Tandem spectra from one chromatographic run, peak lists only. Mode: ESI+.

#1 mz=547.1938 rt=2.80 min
191.0331;0.02
231.0631;0.03
233.0782;0.19
233.1258;0.02
234.0842;0.02
235.0918;0.02
328.0025;0.02
336.6513;0.02
337.1030;1.00
338.1054;0.26
339.1060;0.03
373.0269;0.02
418.4444;0.02
426.9177;0.02
452.9970;0.02
504.3036;0.02

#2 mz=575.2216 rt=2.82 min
175.9893;0.04
209.0742;0.06
233.0898;0.09
255.1134;0.05
259.0954;0.05
261.0429;0.08
261.1098;0.20
262.1056;0.05
263.1122;0.04
272.9885;0.07
337.1040;0.97
337.6755;0.05
338.1117;0.21
339.0033;0.05
346.9864;0.05
364.9923;0.04
365.0262;0.07
365.1358;1.00
366.1364;0.29
380.9618;0.09
391.9957;0.06
396.9576;0.05
397.4901;0.10
398.9824;0.06
445.1448;0.04
468.9541;0.05
472.9218;0.05
522.7881;0.05

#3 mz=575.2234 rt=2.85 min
181.0779;0.05
216.9657;0.06
233.0796;0.26
243.0946;0.06
253.1105;0.06
259.0749;0.05
261.1069;0.43
262.0852;0.05
262.1136;0.22
268.9282;0.06
284.1508;0.06
314.0280;0.08
337.1046;0.67
338.1069;0.20
339.1124;0.06
365.1349;1.00
366.1391;0.22
370.8939;0.08
382.0302;0.05
407.1333;0.05
410.0743;0.05
429.0299;0.05
450.9181;0.06
468.1630;0.06
470.9390;0.06
490.0173;0.05
524.1448;0.05
557.1832;0.05

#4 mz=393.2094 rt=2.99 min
116.0131;0.06
123.0491;0.13
139.0374;0.11
149.0222;0.11
149.0570;0.06
167.0665;0.08
172.9949;0.10
185.0825;0.13
186.0543;0.06
191.0640;0.06
205.0878;0.06
215.0402;0.08
219.0725;0.07
225.0622;0.07
235.0513;0.07
236.9740;0.06
241.0340;0.08
241.0677;0.07
243.0745;0.11
245.0906;0.07
253.0430;0.06
259.0887;0.06
273.9962;0.07
307.1278;0.06
333.0667;0.09
357.0238;0.10
376.9923;0.08
393.2093;1.00

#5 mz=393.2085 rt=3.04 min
85.0233;0.09
125.0606;0.08
135.0429;0.09
137.0600;0.08
149.0272;0.08
159.9834;0.07
163.0283;0.14
167.0710;0.24
187.0130;0.08
201.0919;0.07
201.1113;0.08
213.1108;0.10
223.0083;0.07
224.9669;0.08
227.0719;0.07
230.9616;0.07
233.0809;0.14
251.1275;0.07
261.0615;0.08
261.1162;0.10
262.1135;0.07
266.1004;0.08
271.0690;0.08
278.1462;0.09
301.0414;0.10
319.0462;0.10
328.3637;0.12
393.2085;1.00

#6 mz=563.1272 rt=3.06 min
140.9853;0.04
160.9973;0.03
181.0530;0.04
185.0714;0.03
207.0192;0.03
219.0159;0.10
231.0549;0.05
237.0216;0.03
243.0486;0.06
251.0933;0.07
251.1245;1.00
252.1249;0.07
261.1068;0.03
303.0921;0.03
306.8569;0.03
313.0596;0.09
328.0902;0.03
337.1014;0.35
351.0655;0.04
355.0654;0.03
365.1347;0.16
366.1395;0.03
403.0821;0.09
427.0981;0.03
436.2269;0.03
450.9293;0.03
453.0478;0.03
517.1206;0.16

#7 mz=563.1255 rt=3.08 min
183.1009;0.05
238.0315;0.05
242.1478;0.05
243.0219;0.06
251.1254;1.00
253.1368;0.09
255.0228;0.06
255.1068;0.05
258.0593;0.05
277.0621;0.06
279.1065;0.06
282.1411;0.06
292.0954;0.06
298.0185;0.05
305.0574;0.05
337.1021;0.39
340.9473;0.05
361.1245;0.06
365.1339;0.28
366.1373;0.12
367.1463;0.07
375.1150;0.05
375.1791;0.05
402.1368;0.05
426.1124;0.05
517.1134;0.06
518.1257;0.08
561.1852;0.06

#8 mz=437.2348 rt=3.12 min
97.0641;0.04
107.0542;0.04
141.0961;0.04
149.0611;0.10
171.0456;0.04
201.0869;0.06
220.0057;0.05
226.1030;0.05
231.0857;0.04
240.0231;0.05
243.0532;0.07
250.0991;0.04
250.9378;0.04
251.1211;0.08
252.1241;0.04
258.9735;0.04
261.0676;0.04
269.0762;0.06
292.9825;0.05
329.0957;0.05
333.1462;0.06
343.0626;0.04
345.2120;0.03
367.0468;0.04
381.9765;0.04
413.1512;0.04
435.2201;0.07
437.2340;1.00

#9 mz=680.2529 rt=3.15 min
243.1001;0.02
337.1029;0.45
338.1061;0.10
339.1086;0.03
365.1346;1.00
366.1398;0.26

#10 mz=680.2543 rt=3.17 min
337.1032;0.52
338.1088;0.12
339.1073;0.02
365.1349;1.00
366.1387;0.26
367.1391;0.04

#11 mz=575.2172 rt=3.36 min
138.0300;0.06
205.0809;0.07
209.1485;0.07
257.0468;0.08
260.1295;0.08
261.1106;0.81
262.1100;0.08
265.1371;0.09
292.9408;0.07
310.1006;0.06
318.1034;0.08
333.1189;0.06
334.0911;0.07
337.1009;1.00
338.1056;0.19
365.1343;0.94
365.1913;0.07
366.1367;0.22
368.9942;0.08
390.0201;0.07
392.7310;0.07
417.0889;0.07
426.0035;0.08
443.1628;0.10
450.9214;0.11
457.5043;0.06
543.0471;0.07
575.2088;0.36

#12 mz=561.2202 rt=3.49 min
121.1023;0.05
133.0864;0.06
133.1327;0.05
181.0491;0.22
213.0410;0.25
214.0469;0.05
231.0549;0.32
247.0401;0.05
249.0654;1.00
249.1181;0.05
250.0744;0.11
267.0738;0.10
269.0980;0.04
277.0949;0.06
291.1151;0.04
293.1474;0.05
315.1479;0.04
325.1516;0.05
337.1046;0.29
365.0888;0.06
379.1342;0.06
387.1329;0.81
388.1404;0.27
399.1389;0.07
399.1778;0.04
400.2421;0.04
405.2064;0.05
495.2785;0.04

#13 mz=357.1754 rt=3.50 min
91.0570;0.07
105.0336;0.59
105.0716;0.08
163.0734;0.35
171.0853;0.10
179.0535;0.07
180.0581;0.09
181.0528;0.13
183.0376;0.08
183.0707;0.06
189.0974;0.07
197.0648;0.41
198.0624;0.07
199.0629;0.35
207.0527;0.08
215.0774;1.00
216.0584;0.11
216.0776;0.08
217.0737;0.68
218.0743;0.06
219.1078;0.15
231.0523;0.19
233.0852;0.68
234.0887;0.08
235.0831;0.39
249.1096;0.10
355.2812;0.07
357.1744;0.18

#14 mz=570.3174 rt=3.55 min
97.0591;0.04
181.0535;0.05
193.0829;0.04
233.1213;0.07
249.1120;1.00
250.0513;0.04
250.1162;0.13
273.0120;0.04
279.1086;0.04
305.1270;0.05
307.1095;0.05
313.1658;0.04
323.1096;0.04
323.1846;0.04
325.1358;0.04
331.0312;0.04
337.1035;0.18
338.1118;0.11
365.1424;0.06
367.1559;0.04
399.1497;0.04
411.1223;0.04
411.6604;0.05
421.1259;0.07
425.9623;0.04
438.3666;0.05
479.1317;0.04
570.3167;0.41

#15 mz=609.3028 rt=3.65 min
160.0426;0.03
265.1411;0.04
267.1562;1.00
268.1590;0.19
269.1593;0.03
293.1310;0.06
337.1058;0.05
338.1053;0.03
365.1360;0.20
366.1379;0.04
367.1841;0.03
370.1001;0.02
421.0857;0.02

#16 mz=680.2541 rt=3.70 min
181.0519;0.03
337.1042;0.54
338.1080;0.08
365.1348;1.00
365.2005;0.02
366.1388;0.24
367.1357;0.02

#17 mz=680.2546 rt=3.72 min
337.1025;0.52
338.1085;0.09
365.1338;1.00
365.1988;0.02
366.1381;0.16
367.1416;0.03

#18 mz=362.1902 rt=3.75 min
105.0338;0.81
106.0361;0.16
106.0666;0.06
109.0983;0.05
114.0562;0.05
133.0876;0.05
137.0593;0.11
151.0381;0.05
152.0677;0.05
160.0390;0.07
163.0761;1.00
164.0790;0.29
166.0228;0.05
172.9460;0.05
181.0492;0.36
181.0835;0.05
182.0524;0.07
195.0972;0.07
206.1144;0.05
231.0980;0.07
238.2139;0.05
258.0626;0.06
259.0957;0.05
263.0812;0.05
263.1197;0.05
311.0990;0.06
325.1297;0.08
335.1453;0.05

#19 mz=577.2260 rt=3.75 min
123.0525;0.04
143.1066;0.04
181.0492;0.08
234.0850;0.07
246.0774;0.04
261.1096;0.23
262.1168;0.13
263.1275;0.07
265.1016;0.03
265.1407;0.60
266.1460;0.05
267.1552;0.20
285.1156;0.04
307.1434;0.05
317.0376;0.04
321.1281;0.04
329.1453;0.04
337.1050;1.00
338.1085;0.18
339.1122;0.03
339.1367;0.03
365.1349;0.67
366.1344;0.22
367.2133;0.04
394.9955;0.04
405.1172;0.03
443.1861;0.04
577.2281;0.51

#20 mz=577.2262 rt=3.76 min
181.0356;0.05
207.0621;0.04
227.1302;0.03
233.0780;0.06
261.1060;0.20
263.1269;0.09
264.1350;0.04
265.1407;0.69
266.1413;0.06
267.1546;0.12
305.1328;0.04
307.1562;0.04
309.1718;0.06
319.1023;0.05
321.1318;0.04
335.1106;0.05
337.0575;0.04
337.1042;0.98
337.1533;0.04
338.1059;0.20
339.1022;0.05
365.1341;0.56
366.1393;0.08
367.1428;0.04
377.1917;0.04
409.1449;0.03
442.1611;0.04
577.2250;1.00

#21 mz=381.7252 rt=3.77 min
89.0607;0.48
105.0350;0.29
106.0352;0.21
121.0627;0.25
133.0860;0.77
137.0949;0.25
149.0601;0.72
177.1088;1.00
181.0711;0.33
191.0690;0.25
201.0500;0.25
215.0213;0.21
217.0810;0.21
218.0996;0.36
221.1315;0.32
229.0907;0.54
237.9655;0.22
240.0821;0.30
240.1105;0.38
247.1007;0.57
277.0952;0.28
285.1168;0.62
305.0866;0.25
310.0908;0.21
321.1268;0.21
355.1003;0.36
359.1837;0.42
365.1942;0.27

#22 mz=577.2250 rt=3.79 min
155.0407;0.04
167.0699;0.05
215.0219;0.04
225.1076;0.05
233.0786;0.06
250.1471;0.04
261.0420;0.13
261.1091;0.09
262.1090;0.05
265.1408;1.00
266.1459;0.12
267.1548;0.05
277.1108;0.05
287.0516;0.05
291.1178;0.06
299.0583;0.05
301.0922;0.05
307.1516;0.09
317.0699;0.05
319.1075;0.06
337.1035;0.93
337.1818;0.04
338.1039;0.07
365.1365;0.46
365.1858;0.05
366.1468;0.08
367.1455;0.05
577.2242;0.73

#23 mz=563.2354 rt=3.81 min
217.0719;0.10
223.1284;0.13
245.0661;0.16
246.1497;0.12
247.1484;0.10
251.1287;0.24
260.0493;0.10
263.0783;0.32
265.1409;0.39
282.0956;0.11
285.0676;0.15
285.1230;0.11
297.0438;0.13
301.0981;0.87
303.1308;0.15
307.1500;0.37
309.1629;0.13
319.1064;0.96
320.1055;0.17
321.1695;0.15
337.1036;1.00
337.2529;0.10
338.1125;0.11
352.1925;0.11
365.1302;0.34
417.0720;0.11
472.9412;0.11
560.2689;0.10

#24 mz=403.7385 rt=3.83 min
89.0577;0.25
133.0823;0.61
155.0965;0.26
163.0729;0.23
167.0675;0.50
177.1111;0.31
217.0845;0.33
218.0847;0.24
233.0741;0.34
236.0920;0.26
247.0772;0.23
251.1054;0.25
257.0673;0.44
279.1037;0.36
290.0895;0.41
319.1072;0.24
330.1075;1.00
331.1157;0.52
336.0970;0.36
337.1082;0.32
340.1380;0.32
341.1011;0.30
343.1088;0.24
368.1310;0.33
369.1261;0.27
381.2018;0.44
383.1493;0.61
384.1523;0.33

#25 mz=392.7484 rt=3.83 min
106.0665;0.49
109.0987;0.48
137.0589;0.49
148.0744;0.50
149.0630;0.57
151.0779;0.57
168.0782;0.79
175.0736;0.62
176.0807;0.57
177.1087;0.80
179.0708;1.00
182.0904;0.47
193.0781;0.63
215.0210;0.69
215.0618;0.49
221.0612;0.64
225.1483;0.54
233.0793;0.57
240.1231;0.47
241.1281;0.50
259.0948;0.56
261.0662;0.92
279.0497;0.93
283.1237;0.66
301.0854;0.48
348.1663;0.51
356.1996;0.48
391.2019;0.50

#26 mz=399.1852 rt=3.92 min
191.0763;0.13
193.0688;0.20
194.0747;0.03
203.1112;0.03
211.0903;0.53
212.0892;0.06
213.0817;0.03
229.0908;1.00
230.0945;0.19
231.0908;0.11
245.0706;0.05
247.1015;0.68
248.1026;0.17
249.0990;0.10
381.1744;0.17
382.1766;0.04
383.1720;0.02
399.1820;0.16

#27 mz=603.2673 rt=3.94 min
227.0580;0.11
245.0684;0.23
246.0721;0.02
263.0789;0.58
264.0821;0.06
281.0896;0.07
415.1625;1.00
416.1657;0.17
417.1666;0.04
433.1735;0.07

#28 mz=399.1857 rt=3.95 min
173.0668;0.03
191.0775;0.13
193.0704;0.17
194.0715;0.04
203.0729;0.02
203.1100;0.03
211.0911;0.76
212.0886;0.09
213.0817;0.05
229.0914;1.00
230.0936;0.23
231.0893;0.13
247.1015;0.85
248.1037;0.14
249.1005;0.09
381.1747;0.11
382.1794;0.04
399.1873;0.13

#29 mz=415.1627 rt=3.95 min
153.0208;0.02
171.0325;0.04
179.0393;0.02
189.0436;0.09
191.0385;0.03
207.0509;0.04
209.0473;0.17
219.0522;0.02
227.0578;0.57
228.0575;0.03
245.0682;1.00
246.0712;0.07
247.0992;0.03
263.0793;0.83
264.0815;0.13
265.0835;0.05
268.0892;0.02
281.0937;0.05
415.1642;0.04

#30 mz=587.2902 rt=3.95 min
229.0912;0.05
247.1014;0.14
381.1737;0.11
382.1750;0.04
383.1738;0.02
399.1848;1.00
400.1878;0.30
401.1828;0.19
402.1890;0.03

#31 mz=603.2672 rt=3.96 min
227.0603;0.19
245.0685;0.35
246.0724;0.05
263.0793;0.95
264.0809;0.10
281.0885;0.07
291.1206;0.04
292.1238;0.03
337.1032;0.04
365.1342;0.12
415.1624;1.00
416.1666;0.16
417.1695;0.04
433.1719;0.07

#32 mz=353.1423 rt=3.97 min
98.9760;0.07
107.0492;1.00
158.9964;0.31
161.0956;0.10
177.0067;0.21
178.0647;0.22
179.0676;0.08
185.0456;0.36
187.0441;0.11
195.0170;0.24
199.0199;0.09
207.0289;0.08
223.1290;0.11
225.0414;0.16
230.0888;0.08
233.1187;0.08
237.1116;0.12
247.1057;0.08
249.0412;0.17
249.1005;0.12
268.0968;0.43
291.0915;0.44
292.0887;0.16
293.1411;0.12
309.0985;0.56
333.1644;0.12
351.1354;0.17
351.1762;0.73

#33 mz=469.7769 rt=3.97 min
89.0493;0.20
89.0598;0.19
106.0386;0.19
131.0680;0.22
133.0847;1.00
166.0921;0.19
177.1100;0.77
185.0463;0.37
221.1325;0.21
228.1003;0.19
231.0977;0.22
233.0761;0.21
237.1104;0.21
259.0931;0.52
261.1104;0.62
265.1609;0.18
268.0935;0.24
281.1387;0.25
283.1671;0.39
287.1282;0.18
364.1459;0.19
373.1642;0.18
378.1611;0.23
415.1500;0.20
437.1642;0.26
467.2214;0.34
467.2563;0.29
468.2219;0.23

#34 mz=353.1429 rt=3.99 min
107.0485;0.20
113.0614;0.09
123.0770;0.11
151.0771;0.16
158.9976;0.30
164.0523;0.11
164.9627;0.12
177.0003;0.14
178.0174;0.11
185.0463;0.12
201.0411;0.09
219.0159;0.15
249.1098;0.16
259.0948;0.15
263.0760;0.11
267.0952;0.09
271.1040;0.12
291.0883;0.28
295.0495;0.10
295.1520;0.11
311.2023;0.10
333.1249;0.09
333.1638;0.11
333.2012;0.09
337.1033;0.10
350.1686;0.09
351.1773;1.00
351.2151;0.41

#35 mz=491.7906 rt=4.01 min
89.0611;0.33
107.0498;0.11
117.0885;0.17
133.0840;1.00
134.0914;0.25
144.0777;0.24
155.0948;0.12
175.0980;0.22
177.1117;0.67
181.0503;0.20
188.1019;0.17
211.1154;0.13
221.1363;0.58
235.1331;0.12
239.1532;0.19
254.1318;0.16
279.1209;0.13
279.1565;0.16
281.1381;0.17
283.1767;0.29
287.1410;0.18
309.1891;0.12
319.1029;0.13
327.2045;0.13
415.9878;0.11
419.2206;0.11
469.2305;0.12
489.3065;0.25

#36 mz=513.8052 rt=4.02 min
89.0598;0.13
133.0638;0.14
133.0820;0.27
151.0407;0.14
155.0333;0.13
173.0774;0.24
177.1109;0.71
212.9278;0.14
219.1367;0.12
221.1394;0.24
233.0782;1.00
234.0799;0.20
257.0377;0.13
261.1014;0.14
267.1501;0.13
287.1146;0.14
305.1351;0.58
306.1262;0.12
307.1540;0.15
307.1979;0.13
315.0915;0.15
343.0357;0.17
355.0179;0.13
365.0249;0.17
382.1022;0.16
427.2787;0.14
473.2889;0.13
511.2518;0.13

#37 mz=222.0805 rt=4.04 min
77.0392;0.03
103.0243;0.02
105.0338;0.46
106.0365;0.05
145.0149;0.02
146.0094;0.03
147.0516;0.04
149.0597;0.17
150.0608;0.03
163.0252;0.16
165.0609;0.02
173.0194;0.02
181.0348;0.18
182.0318;0.04
183.0275;0.04
189.0368;0.04
191.0747;0.03
199.0444;1.00
200.0494;0.13
201.0410;0.23
207.0456;0.08
209.0501;0.03

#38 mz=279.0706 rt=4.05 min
91.0546;0.05
96.0933;0.05
98.9741;0.05
105.0345;0.36
107.0467;0.07
119.0307;0.15
120.0351;0.05
133.0664;0.12
149.0224;0.05
149.0596;0.12
153.0674;0.06
163.0283;0.05
166.0533;0.06
167.0880;0.05
179.0015;0.09
181.0402;0.11
189.0355;0.04
192.0892;0.05
197.0055;0.04
199.0461;1.00
200.0491;0.11
201.0275;0.05
201.0467;0.12
202.0195;0.05
209.9999;0.04
215.0306;0.10
252.1062;0.04
263.1331;0.05

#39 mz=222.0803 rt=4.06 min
105.0339;0.49
106.0355;0.05
119.0345;0.03
121.0321;0.02
137.0442;0.03
145.0143;0.03
147.0502;0.03
149.0576;0.11
163.0242;0.06
164.0260;0.02
165.0610;0.05
173.0190;0.03
181.0341;0.19
182.0363;0.07
183.0298;0.04
189.0391;0.03
199.0444;1.00
200.0455;0.13
201.0440;0.14
207.0497;0.04

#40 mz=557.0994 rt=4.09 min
89.0587;0.04
133.0851;0.04
149.0610;0.03
177.1122;0.05
181.0464;0.04
197.0123;0.05
215.0197;0.11
249.0436;0.12
251.0780;0.05
259.0900;0.03
267.0522;0.38
273.0948;0.03
277.0941;0.03
285.0639;0.44
286.0661;0.03
318.0134;0.03
347.0096;0.38
347.1404;0.03
348.0217;0.07
349.0031;0.04
349.1598;0.08
349.2008;0.04
350.1632;0.04
351.2011;0.03
365.0209;1.00
366.0217;0.16
367.0223;0.07
461.1492;0.03

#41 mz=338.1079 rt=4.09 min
100.9895;0.07
105.0337;0.61
106.0378;0.12
145.0147;0.07
149.0594;0.22
160.9906;0.29
161.9942;0.08
163.0254;0.11
164.9811;0.08
178.9996;0.30
180.0027;0.07
181.0375;0.18
182.0399;0.06
184.0054;0.07
197.0112;0.43
198.0164;0.15
201.0047;0.11
215.0214;1.00
216.0239;0.21
217.0261;0.10
225.0629;0.06
230.0701;0.09
233.0325;0.12
249.0433;0.07
250.0493;0.06
267.0509;0.14
285.0643;0.17
286.0654;0.06

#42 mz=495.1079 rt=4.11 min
151.0381;0.48
160.9894;0.13
169.0491;0.15
179.0021;0.09
181.0487;0.14
197.0116;0.36
199.0749;0.16
211.0731;0.27
215.0218;0.55
223.0756;0.49
224.0785;0.10
225.0909;0.18
233.0759;0.17
237.0910;0.78
249.0379;0.13
251.1042;0.12
258.0825;0.10
261.1257;0.28
267.0539;0.50
279.1362;1.00
280.1403;0.25
283.1497;0.10
285.0262;0.09
285.0664;0.43
286.0655;0.13
297.1471;0.87
298.1501;0.30
303.0292;0.25

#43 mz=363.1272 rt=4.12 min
98.9753;0.39
105.0328;1.00
163.0742;0.93
164.0789;0.93
168.0526;0.62
177.0568;0.62
195.0670;0.71
199.0704;0.47
207.0666;0.35
213.0787;0.34
215.0218;0.87
223.0759;0.49
225.0644;0.37
227.1052;0.37
228.0741;0.66
237.0790;0.49
243.1008;0.38
249.0430;0.52
253.0173;0.43
258.0825;0.75
267.0526;0.81
273.0963;0.69
279.1367;0.58
282.1008;0.50
285.0692;0.52
353.1072;0.89
361.1635;0.37
363.1235;0.95

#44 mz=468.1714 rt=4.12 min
121.0280;0.07
158.9920;0.05
185.0767;0.03
202.1117;0.03
211.0776;0.03
215.0541;0.09
222.0685;0.03
223.0746;0.03
228.0753;0.06
229.0710;0.03
233.0767;0.13
247.0814;0.03
258.0801;0.13
261.1092;0.19
262.1332;0.03
267.0577;0.03
267.0864;0.09
273.1054;0.03
274.1125;0.03
279.1371;0.05
282.1021;0.15
285.0623;0.04
291.1171;0.03
299.0828;0.03
303.1089;0.03
363.1259;1.00
364.1268;0.15
371.1185;0.06

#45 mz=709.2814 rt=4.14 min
105.0353;0.04
149.0956;0.02
161.1389;0.02
177.0868;0.02
211.1300;0.02
229.0496;0.02
233.0837;0.06
234.0803;0.03
265.1462;0.03
337.1105;0.02
351.1806;0.03
359.0193;0.02
365.1363;0.45
366.1340;0.13
367.1423;0.04
394.2276;0.02
397.1566;0.03
496.1833;0.10
496.6880;0.05
497.1906;0.02
499.1929;1.00
500.1951;0.28
501.2068;0.02
513.2896;0.02
517.7822;0.02

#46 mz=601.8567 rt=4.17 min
89.0618;0.15
102.0669;0.18
117.0947;0.12
133.0855;0.99
144.0742;0.24
146.0937;0.19
166.0856;0.18
175.0952;0.13
177.1122;1.00
178.1163;0.12
188.1013;0.18
221.1394;0.50
233.0547;0.12
235.1385;0.13
237.1341;0.13
261.1415;0.12
263.0880;0.13
283.1765;0.37
289.1000;0.12
291.1194;0.15
313.0899;0.13
321.1319;0.14
327.1984;0.16
337.1048;0.21
361.1254;0.12
365.1375;0.99
366.1382;0.15
407.0494;0.18

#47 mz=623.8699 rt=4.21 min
117.0914;0.10
133.0854;1.00
137.0842;0.09
155.0985;0.09
166.0980;0.15
177.1118;0.46
178.1176;0.10
221.1335;0.24
265.1543;0.08
275.1532;0.12
277.1070;0.09
278.1068;0.12
283.1758;0.16
307.1482;0.12
318.2128;0.08
320.1171;0.09
327.2028;0.13
337.1032;0.30
351.1891;0.09
365.1381;0.19
371.2273;0.18
387.1457;0.09
414.0306;0.08
551.2892;0.08
621.3688;0.11
621.8908;0.18
622.0220;0.44
623.8621;0.19

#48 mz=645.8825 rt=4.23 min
89.0605;0.14
89.0823;0.13
133.0843;0.86
146.0920;0.18
149.0596;0.59
166.0880;0.16
177.1117;1.00
178.1111;0.14
188.1027;0.40
199.1199;0.17
210.1138;0.18
221.1372;0.28
223.1393;0.16
229.1182;0.13
243.1244;0.20
283.1749;0.40
306.1442;0.22
309.1920;0.13
315.1196;0.13
327.1926;0.17
333.1620;0.16
335.1515;0.13
335.1824;0.15
337.1082;0.44
365.1333;0.31
460.5571;0.13
529.1331;0.14
613.3516;0.15

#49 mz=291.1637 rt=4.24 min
139.0629;0.04
147.0444;0.02
157.0718;0.04
159.0670;0.03
173.0516;0.03
175.0284;0.02
175.0803;0.19
177.0797;0.03
191.0604;0.04
193.0920;1.00
194.0924;0.13
195.0888;0.13
209.0686;0.12
210.0678;0.02
213.0964;0.04
231.1044;0.05
232.1068;0.03
255.1415;0.03
256.1439;0.03
257.1360;0.02
273.1525;0.11
275.1508;0.02

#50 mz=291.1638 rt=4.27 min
105.0326;0.04
136.9230;0.02
155.0379;0.03
157.0702;0.03
173.0516;0.03
175.0833;0.07
181.0509;0.02
191.0558;0.04
193.0919;1.00
194.0937;0.09
195.0907;0.13
209.0680;0.10
213.0966;0.07
231.1061;0.10
233.0705;0.02
233.1059;0.02
255.1478;0.03
273.1524;0.09
274.1616;0.02

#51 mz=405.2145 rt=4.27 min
95.0140;0.06
105.0342;0.13
119.0888;0.06
144.0420;0.05
147.0470;0.05
155.0365;0.12
163.0214;0.05
173.0477;0.13
191.0589;0.35
197.0180;0.05
209.0681;1.00
210.0668;0.07
215.0221;0.08
227.0835;0.09
231.1034;0.09
233.0725;0.06
243.0522;0.06
249.1681;0.05
258.9608;0.05
260.0598;0.05
285.9798;0.05
291.8548;0.05
307.1386;0.05
318.1643;0.05
344.0948;0.07
345.0878;0.05
364.1814;0.05
378.0023;0.06

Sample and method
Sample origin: Homo sapiens
MS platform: maXis
Study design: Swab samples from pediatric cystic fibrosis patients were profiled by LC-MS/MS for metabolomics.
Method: maXis LC-MS/MS
Clinical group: pediatric cystic fibrosis
Data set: Pediatric CF samples
MassIVE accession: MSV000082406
